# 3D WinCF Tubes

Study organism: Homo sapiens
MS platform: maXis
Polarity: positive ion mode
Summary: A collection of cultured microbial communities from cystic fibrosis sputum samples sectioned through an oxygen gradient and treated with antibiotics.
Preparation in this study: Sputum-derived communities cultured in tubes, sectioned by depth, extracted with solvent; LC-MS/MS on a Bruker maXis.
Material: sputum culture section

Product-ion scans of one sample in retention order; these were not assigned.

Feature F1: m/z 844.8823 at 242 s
(843.3683,1.000)
(843.1398,0.366)
(838.8528,0.215)
(772.5656,0.186)
(663.9900,0.172)
(143.1127,0.165)
(528.4584,0.160)
(416.0496,0.157)
(673.7737,0.143)
(843.2631,0.143)
(469.0785,0.138)
(673.9389,0.133)
(701.5204,0.133)
(668.0686,0.131)

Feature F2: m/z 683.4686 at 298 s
(353.2283,1.000)
(354.2307,0.375)
(397.2384,0.103)
(416.1311,0.096)
(558.2233,0.096)
(485.9722,0.095)
(116.0295,0.092)
(160.1134,0.089)
(338.9865,0.087)
(470.9623,0.087)
(380.0431,0.084)
(427.2671,0.084)
(266.1772,0.083)
(436.2677,0.082)

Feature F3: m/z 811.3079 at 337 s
(425.1342,1.000)
(427.1341,0.206)
(426.1360,0.152)
(157.0865,0.142)
(427.9824,0.142)
(342.3179,0.132)
(430.1483,0.130)
(580.8612,0.118)
(184.0680,0.114)
(604.2569,0.112)
(270.9727,0.110)
(727.3975,0.110)
(177.0450,0.108)
(522.8257,0.108)

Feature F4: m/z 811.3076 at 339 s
(425.1343,1.000)
(426.1369,0.339)
(409.1539,0.104)
(427.1404,0.086)
(127.0350,0.055)
(524.3002,0.054)
(269.0882,0.049)
(426.3559,0.046)
(426.1918,0.044)
(184.0682,0.042)
(663.7457,0.042)
(176.0643,0.040)
(411.8281,0.040)

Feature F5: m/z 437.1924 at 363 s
(437.1920,1.000)
(243.0960,0.114)
(119.0839,0.106)
(405.1822,0.102)
(355.1247,0.100)
(274.9039,0.097)
(290.8574,0.094)
(214.8719,0.091)
(227.0932,0.088)
(293.2082,0.088)
(177.0450,0.087)
(91.0488,0.085)
(258.9107,0.085)
(177.1879,0.082)

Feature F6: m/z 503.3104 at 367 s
(89.1039,1.000)
(119.0808,0.238)
(437.1920,0.197)
(188.1541,0.176)
(385.2851,0.162)
(245.9091,0.156)
(88.1043,0.146)
(207.0961,0.144)
(284.9748,0.142)
(301.3483,0.135)
(84.0761,0.133)
(134.9980,0.133)
(147.0059,0.130)
(136.0812,0.128)

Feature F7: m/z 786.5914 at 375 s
(184.0705,1.000)
(117.9648,0.203)
(87.9793,0.189)
(185.0700,0.187)
(315.0381,0.184)
(610.6163,0.181)
(308.0767,0.160)
(394.8727,0.160)
(412.1947,0.155)
(502.1303,0.155)
(539.2203,0.149)
(331.1232,0.147)
(427.1151,0.141)
(293.2149,0.139)

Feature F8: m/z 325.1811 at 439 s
(181.0655,1.000)
(182.0685,0.234)
(123.9920,0.193)
(81.0702,0.146)
(88.0371,0.125)
(181.0951,0.119)
(265.3085,0.110)
(264.2637,0.107)
(98.0115,0.105)
(124.1055,0.105)
(113.0065,0.100)
(210.1020,0.100)
(183.0598,0.095)
(95.0719,0.093)

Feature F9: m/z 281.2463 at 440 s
(149.0210,1.000)
(150.0251,0.318)
(95.0823,0.214)
(136.9291,0.208)
(121.0265,0.194)
(122.0326,0.131)
(192.9563,0.124)
(119.0859,0.106)
(109.0269,0.095)
(154.9412,0.090)
(156.9719,0.090)
(172.9516,0.090)
(107.0846,0.089)
(114.1082,0.087)

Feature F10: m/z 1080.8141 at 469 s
(782.5667,1.000)
(784.5743,0.490)
(781.5524,0.455)
(783.5648,0.387)
(780.5515,0.304)
(343.2240,0.173)
(726.5505,0.171)
(231.1225,0.166)
(766.5349,0.155)
(725.5574,0.149)
(663.4498,0.133)
(690.4621,0.127)
(754.2123,0.123)
(441.0441,0.118)

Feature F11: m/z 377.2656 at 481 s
(182.0818,1.000)
(195.0866,0.479)
(183.0889,0.418)
(164.0105,0.255)
(175.0273,0.251)
(136.9313,0.243)
(149.8760,0.236)
(214.0917,0.236)
(244.1169,0.236)
(316.2072,0.236)
(210.1022,0.224)
(337.2029,0.224)
(375.2068,0.221)
(75.9625,0.209)

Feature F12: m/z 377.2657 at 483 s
(195.0904,1.000)
(182.0830,0.975)
(255.1219,0.315)
(329.0761,0.315)
(374.0378,0.300)
(264.1288,0.294)
(283.1928,0.294)
(255.0204,0.289)
(82.0615,0.279)
(253.1223,0.274)
(361.3637,0.274)
(336.1858,0.269)
(321.2118,0.259)
(320.2968,0.254)

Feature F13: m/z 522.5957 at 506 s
(522.5931,1.000)
(383.3485,0.215)
(155.0033,0.172)
(384.3421,0.145)
(520.5817,0.137)
(179.1305,0.133)
(331.2215,0.131)
(196.1286,0.125)
(383.4346,0.125)
(105.0640,0.123)
(308.3390,0.123)
(367.3704,0.117)
(177.1115,0.115)
(386.1017,0.115)

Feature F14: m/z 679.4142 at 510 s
(679.4139,1.000)
(184.0703,0.779)
(551.3264,0.516)
(607.3878,0.512)
(552.3339,0.430)
(495.2653,0.407)
(439.2001,0.255)
(663.4502,0.253)
(537.5104,0.193)
(553.3249,0.178)
(479.7564,0.165)
(145.1007,0.163)
(496.2718,0.154)
(311.1935,0.152)

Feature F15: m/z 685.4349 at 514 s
(685.4362,1.000)
(184.0708,0.304)
(325.2065,0.120)
(547.4629,0.083)
(496.2686,0.075)
(328.1212,0.065)
(683.6642,0.063)
(669.3387,0.061)
(306.2726,0.059)
(124.9981,0.057)
(153.0863,0.057)
(284.2845,0.057)
(138.0574,0.055)
(333.2413,0.055)

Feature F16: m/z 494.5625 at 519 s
(494.5614,1.000)
(184.0710,0.148)
(359.2196,0.148)
(120.0772,0.135)
(163.9875,0.131)
(209.1236,0.131)
(202.8668,0.127)
(119.0815,0.125)
(249.1430,0.125)
(257.0109,0.114)
(139.1266,0.108)
(252.0444,0.108)
(421.8889,0.108)
(251.1993,0.106)

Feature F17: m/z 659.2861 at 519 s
(659.2856,1.000)
(583.2463,0.207)
(495.2629,0.191)
(551.3315,0.152)
(638.3061,0.132)
(523.4714,0.126)
(607.3790,0.114)
(120.0881,0.113)
(283.2691,0.107)
(521.4575,0.106)
(439.1949,0.104)
(575.7079,0.101)
(186.0712,0.097)
(526.1902,0.093)

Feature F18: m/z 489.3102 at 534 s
(489.3101,1.000)
(265.0530,0.138)
(209.1984,0.112)
(474.3810,0.108)
(487.2309,0.108)
(153.0024,0.106)
(195.1440,0.106)
(249.0615,0.102)
(289.8717,0.101)
(274.2879,0.097)
(328.2682,0.097)
(392.3172,0.097)
(487.3318,0.097)
(184.0781,0.089)

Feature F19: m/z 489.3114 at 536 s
(489.3124,1.000)
(446.3696,0.035)
(173.0577,0.034)
(316.2531,0.034)
(474.3896,0.034)
(302.2116,0.033)
(267.0926,0.031)
(212.0951,0.030)
(407.2014,0.030)
(464.2736,0.030)
(487.4458,0.030)
(104.0048,0.029)
(389.2911,0.029)
(140.1414,0.028)

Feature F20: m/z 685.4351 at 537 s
(685.4351,1.000)
(184.0706,0.110)
(553.3311,0.051)
(665.4603,0.047)
(609.3995,0.041)
(682.4916,0.040)
(552.3352,0.039)
(664.4437,0.036)
(608.3910,0.034)
(118.0857,0.031)
(539.3032,0.031)
(547.4699,0.031)
(171.0992,0.030)
(106.9200,0.029)

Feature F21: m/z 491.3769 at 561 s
(449.3268,1.000)
(491.3760,0.883)
(242.2906,0.559)
(336.2513,0.552)
(295.1172,0.497)
(185.0799,0.490)
(285.1423,0.469)
(368.7386,0.455)
(369.2923,0.441)
(427.1929,0.441)
(106.0645,0.435)
(211.0453,0.421)
(337.2499,0.421)
(264.2766,0.407)

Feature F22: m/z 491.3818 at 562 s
(488.3589,1.000)
(450.9802,0.786)
(491.3781,0.786)
(125.0196,0.762)
(375.1604,0.762)
(449.3409,0.738)
(395.3427,0.714)
(434.3680,0.667)
(336.2432,0.643)
(447.3275,0.643)
(140.0637,0.619)
(380.3647,0.619)
(136.1089,0.583)
(489.3347,0.583)

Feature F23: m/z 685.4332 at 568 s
(685.4340,1.000)
(135.1133,0.333)
(277.2155,0.207)
(87.0531,0.171)
(219.2177,0.171)
(640.5048,0.154)
(145.0718,0.130)
(251.2242,0.128)
(193.0914,0.126)
(552.3292,0.126)
(311.2616,0.124)
(157.1212,0.120)
(227.1198,0.120)
(339.2891,0.116)

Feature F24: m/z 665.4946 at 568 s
(665.4941,1.000)
(551.3272,0.253)
(495.2655,0.244)
(496.2607,0.182)
(353.2290,0.179)
(264.2666,0.130)
(503.5115,0.109)
(607.3878,0.103)
(409.2528,0.096)
(662.6534,0.093)
(663.4349,0.091)
(663.4882,0.083)
(131.0816,0.074)
(507.3821,0.071)

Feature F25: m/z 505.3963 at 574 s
(505.3994,1.000)
(503.3744,0.683)
(86.0047,0.659)
(272.9990,0.642)
(377.1927,0.593)
(324.3298,0.537)
(463.4476,0.512)
(313.2838,0.480)
(448.2578,0.480)
(280.2962,0.471)
(372.3515,0.471)
(137.1292,0.455)
(98.9804,0.431)
(462.3356,0.423)

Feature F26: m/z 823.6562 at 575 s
(423.3203,1.000)
(184.0703,0.665)
(424.3235,0.352)
(441.3332,0.280)
(305.9785,0.249)
(425.3267,0.220)
(185.0743,0.152)
(639.4919,0.115)
(766.5588,0.112)
(640.4916,0.101)
(763.4832,0.099)
(423.3881,0.098)
(762.4755,0.090)
(767.0071,0.090)

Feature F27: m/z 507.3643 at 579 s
(507.3656,1.000)
(132.0996,0.156)
(313.2774,0.156)
(505.4103,0.156)
(505.5220,0.154)
(109.0998,0.130)
(155.1047,0.130)
(464.3591,0.130)
(504.4946,0.130)
(505.4639,0.130)
(118.0966,0.128)
(267.1838,0.128)
(163.0598,0.124)
(504.4008,0.124)

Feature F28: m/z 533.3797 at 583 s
(533.3793,1.000)
(495.2955,0.313)
(531.3770,0.271)
(241.2617,0.169)
(414.3086,0.163)
(400.2954,0.159)
(195.0941,0.148)
(339.2810,0.148)
(531.5393,0.144)
(277.1697,0.140)
(107.0826,0.138)
(169.1188,0.138)
(193.1912,0.138)
(310.2860,0.136)

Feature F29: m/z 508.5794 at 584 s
(508.5816,1.000)
(270.3090,0.200)
(200.9010,0.173)
(506.5248,0.169)
(133.0832,0.158)
(283.3095,0.156)
(383.3407,0.154)
(101.0940,0.151)
(506.4117,0.149)
(335.2637,0.140)
(414.4138,0.140)
(372.7466,0.138)
(492.2153,0.138)
(274.7689,0.136)

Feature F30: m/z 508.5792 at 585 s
(508.5806,1.000)
(464.5136,0.125)
(105.0638,0.120)
(150.0269,0.098)
(492.5488,0.090)
(286.3087,0.087)
(228.1820,0.086)
(419.2026,0.084)
(325.8165,0.080)
(347.2532,0.080)
(465.5197,0.080)
(506.5279,0.080)
(229.0867,0.075)
(202.1088,0.074)
